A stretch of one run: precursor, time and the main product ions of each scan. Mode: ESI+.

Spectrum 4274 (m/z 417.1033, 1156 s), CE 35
m/z: 398.313 Int.: 100
m/z: 399.270 Int.: 81
m/z: 400.999 Int.: 57
m/z: 372.026 Int.: 28
m/z: 408.273 Int.: 27
m/z: 373.093 Int.: 22
m/z: 327.194 Int.: 21
m/z: 268.072 Int.: 21
m/z: 402.334 Int.: 19
m/z: 375.050 Int.: 19

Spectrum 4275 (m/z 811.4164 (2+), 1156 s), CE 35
m/z: 736.571 Int.: 100
m/z: 679.800 Int.: 28
m/z: 680.507 Int.: 27
m/z: 737.532 Int.: 21
m/z: 788.084 Int.: 17
m/z: 1164.459 Int.: 14
m/z: 722.595 Int.: 12
m/z: 1165.531 Int.: 12
m/z: 666.099 Int.: 12
m/z: 1065.492 Int.: 6

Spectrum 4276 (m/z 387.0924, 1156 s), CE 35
m/z: 371.944 Int.: 100
m/z: 353.929 Int.: 83
m/z: 350.950 Int.: 75
m/z: 369.008 Int.: 65
m/z: 355.948 Int.: 36
m/z: 371.022 Int.: 19
m/z: 368.269 Int.: 15
m/z: 177.126 Int.: 12
m/z: 339.004 Int.: 12
m/z: 225.162 Int.: 12

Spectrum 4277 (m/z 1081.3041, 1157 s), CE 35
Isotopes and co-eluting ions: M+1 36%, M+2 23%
m/z: 919.453 Int.: 100
m/z: 911.498 Int.: 78
m/z: 1063.136 Int.: 45
m/z: 866.805 Int.: 45
m/z: 723.986 Int.: 26
m/z: 634.461 Int.: 21

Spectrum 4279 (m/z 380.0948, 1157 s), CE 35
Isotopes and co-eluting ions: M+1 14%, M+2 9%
m/z: 311.928 Int.: 100
m/z: 251.035 Int.: 90
m/z: 208.999 Int.: 10
m/z: 304.961 Int.: 9
m/z: 233.887 Int.: 5
m/z: 177.145 Int.: 5
m/z: 217.135 Int.: 3

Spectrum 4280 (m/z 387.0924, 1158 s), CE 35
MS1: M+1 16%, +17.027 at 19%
m/z: 371.957 Int.: 100
m/z: 368.776 Int.: 80
m/z: 350.952 Int.: 76
m/z: 354.039 Int.: 75
m/z: 355.941 Int.: 61
m/z: 371.342 Int.: 53
m/z: 338.897 Int.: 19
m/z: 177.108 Int.: 17
m/z: 225.199 Int.: 16
m/z: 339.957 Int.: 12

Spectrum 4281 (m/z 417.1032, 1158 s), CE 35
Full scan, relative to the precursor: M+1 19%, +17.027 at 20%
m/z: 398.170 Int.: 100
m/z: 399.032 Int.: 63
m/z: 371.168 Int.: 35
m/z: 401.220 Int.: 24
m/z: 170.219 Int.: 22
m/z: 152.121 Int.: 21
m/z: 381.285 Int.: 21
m/z: 209.181 Int.: 19
m/z: 229.014 Int.: 18
m/z: 224.241 Int.: 16

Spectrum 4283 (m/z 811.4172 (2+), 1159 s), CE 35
m/z: 736.587 Int.: 100
m/z: 679.862 Int.: 30
m/z: 680.542 Int.: 27
m/z: 737.490 Int.: 19
m/z: 1164.503 Int.: 17
m/z: 722.636 Int.: 12
m/z: 788.580 Int.: 12
m/z: 666.023 Int.: 11
m/z: 1165.519 Int.: 10
m/z: 787.821 Int.: 9

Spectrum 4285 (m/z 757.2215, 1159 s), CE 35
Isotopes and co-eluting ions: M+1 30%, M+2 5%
m/z: 595.061 Int.: 100
m/z: 449.030 Int.: 74
m/z: 287.062 Int.: 68
m/z: 610.923 Int.: 41
m/z: 433.140 Int.: 27
m/z: 491.079 Int.: 17
m/z: 415.114 Int.: 15
m/z: 739.189 Int.: 9
m/z: 577.277 Int.: 8
m/z: 353.173 Int.: 4

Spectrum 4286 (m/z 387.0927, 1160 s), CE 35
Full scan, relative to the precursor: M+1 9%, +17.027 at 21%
m/z: 371.965 Int.: 100
m/z: 354.052 Int.: 76
m/z: 368.743 Int.: 67
m/z: 351.070 Int.: 66
m/z: 355.815 Int.: 52
m/z: 371.147 Int.: 27
m/z: 225.246 Int.: 27
m/z: 177.078 Int.: 14
m/z: 338.356 Int.: 12
m/z: 353.135 Int.: 12

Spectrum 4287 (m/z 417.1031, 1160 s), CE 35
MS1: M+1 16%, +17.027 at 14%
m/z: 398.312 Int.: 100
m/z: 255.151 Int.: 47
m/z: 401.090 Int.: 32
m/z: 359.111 Int.: 30
m/z: 374.339 Int.: 23
m/z: 384.942 Int.: 22
m/z: 328.957 Int.: 20
m/z: 399.221 Int.: 20
m/z: 170.134 Int.: 19
m/z: 373.080 Int.: 19

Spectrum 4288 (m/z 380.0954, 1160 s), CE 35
m/z: 311.909 Int.: 100
m/z: 251.057 Int.: 70
m/z: 208.975 Int.: 8
m/z: 305.052 Int.: 8
m/z: 217.066 Int.: 5
m/z: 233.864 Int.: 4
m/z: 177.110 Int.: 3

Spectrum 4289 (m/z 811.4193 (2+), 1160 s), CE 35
m/z: 736.600 Int.: 100
m/z: 680.529 Int.: 30
m/z: 679.854 Int.: 20
m/z: 788.139 Int.: 19
m/z: 737.550 Int.: 14
m/z: 1164.482 Int.: 14
m/z: 666.069 Int.: 12
m/z: 1165.490 Int.: 10
m/z: 723.070 Int.: 9
m/z: 1065.432 Int.: 6

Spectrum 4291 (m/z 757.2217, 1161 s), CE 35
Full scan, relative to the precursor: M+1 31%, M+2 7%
m/z: 594.980 Int.: 100
m/z: 287.135 Int.: 90
m/z: 449.091 Int.: 90
m/z: 610.864 Int.: 40
m/z: 433.096 Int.: 25
m/z: 491.066 Int.: 14
m/z: 415.102 Int.: 14
m/z: 577.151 Int.: 13
m/z: 329.200 Int.: 4
m/z: 397.147 Int.: 4

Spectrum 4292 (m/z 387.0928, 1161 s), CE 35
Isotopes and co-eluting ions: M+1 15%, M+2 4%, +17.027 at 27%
m/z: 371.921 Int.: 100
m/z: 350.957 Int.: 85
m/z: 353.943 Int.: 80
m/z: 369.033 Int.: 64
m/z: 355.792 Int.: 59
m/z: 225.068 Int.: 19
m/z: 368.280 Int.: 18
m/z: 371.076 Int.: 16
m/z: 338.926 Int.: 14
m/z: 340.042 Int.: 13

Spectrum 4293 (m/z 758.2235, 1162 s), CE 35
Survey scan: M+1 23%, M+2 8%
m/z: 596.196 Int.: 100
m/z: 450.132 Int.: 81
m/z: 287.100 Int.: 70
m/z: 449.030 Int.: 67
m/z: 612.124 Int.: 53
m/z: 594.897 Int.: 45
m/z: 288.048 Int.: 36
m/z: 434.244 Int.: 31
m/z: 611.008 Int.: 24
m/z: 416.209 Int.: 20

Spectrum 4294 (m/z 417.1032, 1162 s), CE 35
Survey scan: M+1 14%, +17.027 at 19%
m/z: 398.302 Int.: 100
m/z: 329.119 Int.: 79
m/z: 399.083 Int.: 75
m/z: 373.256 Int.: 51
m/z: 327.977 Int.: 44
m/z: 152.095 Int.: 40
m/z: 170.148 Int.: 33
m/z: 312.072 Int.: 25
m/z: 229.224 Int.: 22
m/z: 374.369 Int.: 22

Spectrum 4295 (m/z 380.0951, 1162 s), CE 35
m/z: 311.925 Int.: 100
m/z: 251.029 Int.: 58
m/z: 208.946 Int.: 8
m/z: 217.083 Int.: 6
m/z: 305.007 Int.: 5
m/z: 233.942 Int.: 3
m/z: 176.996 Int.: 2
m/z: 361.991 Int.: 2

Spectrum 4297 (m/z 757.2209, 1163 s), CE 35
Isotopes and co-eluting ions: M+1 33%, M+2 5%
m/z: 595.079 Int.: 100
m/z: 449.117 Int.: 96
m/z: 287.097 Int.: 70
m/z: 611.027 Int.: 38
m/z: 433.083 Int.: 28
m/z: 415.239 Int.: 19
m/z: 491.154 Int.: 13
m/z: 577.117 Int.: 12
m/z: 353.237 Int.: 6
m/z: 329.115 Int.: 4

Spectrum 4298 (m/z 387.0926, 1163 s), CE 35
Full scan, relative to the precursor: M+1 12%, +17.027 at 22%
m/z: 350.981 Int.: 100
m/z: 368.939 Int.: 98
m/z: 371.957 Int.: 95
m/z: 354.004 Int.: 85
m/z: 355.891 Int.: 46
m/z: 225.160 Int.: 33
m/z: 371.148 Int.: 24
m/z: 368.281 Int.: 17
m/z: 338.976 Int.: 15
m/z: 339.996 Int.: 14

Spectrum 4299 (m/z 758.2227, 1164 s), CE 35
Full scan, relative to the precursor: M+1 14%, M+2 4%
m/z: 596.156 Int.: 100
m/z: 287.145 Int.: 75
m/z: 450.173 Int.: 61
m/z: 611.890 Int.: 58
m/z: 288.172 Int.: 55
m/z: 595.485 Int.: 39
m/z: 449.175 Int.: 35
m/z: 434.138 Int.: 28
m/z: 280.832 Int.: 27
m/z: 740.195 Int.: 21

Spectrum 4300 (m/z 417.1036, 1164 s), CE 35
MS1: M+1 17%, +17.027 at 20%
m/z: 398.290 Int.: 100
m/z: 399.335 Int.: 67
m/z: 407.795 Int.: 40
m/z: 254.869 Int.: 35
m/z: 297.080 Int.: 32
m/z: 197.079 Int.: 31
m/z: 402.006 Int.: 30
m/z: 255.805 Int.: 28
m/z: 396.231 Int.: 26
m/z: 400.337 Int.: 23

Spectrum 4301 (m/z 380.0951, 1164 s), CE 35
m/z: 311.935 Int.: 100
m/z: 251.006 Int.: 51
m/z: 305.084 Int.: 6
m/z: 209.074 Int.: 5
m/z: 217.104 Int.: 3
m/z: 234.019 Int.: 2
m/z: 361.993 Int.: 2

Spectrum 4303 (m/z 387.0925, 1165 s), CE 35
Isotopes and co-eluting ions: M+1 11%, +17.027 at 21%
m/z: 368.997 Int.: 100
m/z: 351.001 Int.: 82
m/z: 371.997 Int.: 49
m/z: 225.166 Int.: 49
m/z: 355.962 Int.: 26
m/z: 354.148 Int.: 25
m/z: 207.241 Int.: 18
m/z: 177.173 Int.: 16
m/z: 371.203 Int.: 10
m/z: 338.894 Int.: 8

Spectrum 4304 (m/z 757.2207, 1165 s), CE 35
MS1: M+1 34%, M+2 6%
m/z: 595.024 Int.: 100
m/z: 287.110 Int.: 70
m/z: 449.156 Int.: 69
m/z: 611.123 Int.: 35
m/z: 433.075 Int.: 32
m/z: 415.053 Int.: 15
m/z: 491.058 Int.: 15
m/z: 738.855 Int.: 10
m/z: 329.279 Int.: 9
m/z: 577.069 Int.: 8

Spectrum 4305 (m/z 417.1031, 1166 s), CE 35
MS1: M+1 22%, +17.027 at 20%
m/z: 398.230 Int.: 100
m/z: 399.131 Int.: 74
m/z: 359.277 Int.: 66
m/z: 329.059 Int.: 58
m/z: 303.021 Int.: 39
m/z: 401.049 Int.: 35
m/z: 370.435 Int.: 34
m/z: 371.297 Int.: 31
m/z: 326.995 Int.: 30
m/z: 401.842 Int.: 29

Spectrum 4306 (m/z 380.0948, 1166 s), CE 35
m/z: 311.944 Int.: 100
m/z: 251.127 Int.: 48
m/z: 305.018 Int.: 5
m/z: 209.053 Int.: 5
m/z: 234.088 Int.: 2
m/z: 217.146 Int.: 2

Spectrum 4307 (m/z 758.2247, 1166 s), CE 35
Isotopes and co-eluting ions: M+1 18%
m/z: 596.084 Int.: 100
m/z: 281.196 Int.: 97
m/z: 449.110 Int.: 76
m/z: 288.103 Int.: 57
m/z: 611.907 Int.: 57
m/z: 503.026 Int.: 56
m/z: 428.975 Int.: 55
m/z: 740.315 Int.: 54
m/z: 287.017 Int.: 44
m/z: 595.375 Int.: 44

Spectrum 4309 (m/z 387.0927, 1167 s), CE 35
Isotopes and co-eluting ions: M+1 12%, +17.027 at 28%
m/z: 369.055 Int.: 100
m/z: 351.059 Int.: 60
m/z: 225.113 Int.: 48
m/z: 177.094 Int.: 30
m/z: 207.147 Int.: 18
m/z: 371.936 Int.: 18
m/z: 354.010 Int.: 17
m/z: 371.036 Int.: 14
m/z: 349.987 Int.: 10
m/z: 333.231 Int.: 10

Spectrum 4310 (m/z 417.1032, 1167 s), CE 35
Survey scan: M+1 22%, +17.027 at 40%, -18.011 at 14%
m/z: 384.189 Int.: 100
m/z: 399.211 Int.: 98
m/z: 398.071 Int.: 75
m/z: 328.951 Int.: 63
m/z: 233.267 Int.: 49
m/z: 305.127 Int.: 44
m/z: 359.079 Int.: 42
m/z: 255.223 Int.: 38
m/z: 370.958 Int.: 31
m/z: 401.100 Int.: 28

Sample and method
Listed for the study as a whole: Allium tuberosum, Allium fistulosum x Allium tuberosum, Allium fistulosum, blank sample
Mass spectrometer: LTQ-FT (Thermo Fisher Scientific)
Run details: cultivar: Nakamidori; organism: Allium fistulosum x Allium tuberosum; tissue: leaf
Study: Comaparaive metabolite analysis of three Allium species
Repository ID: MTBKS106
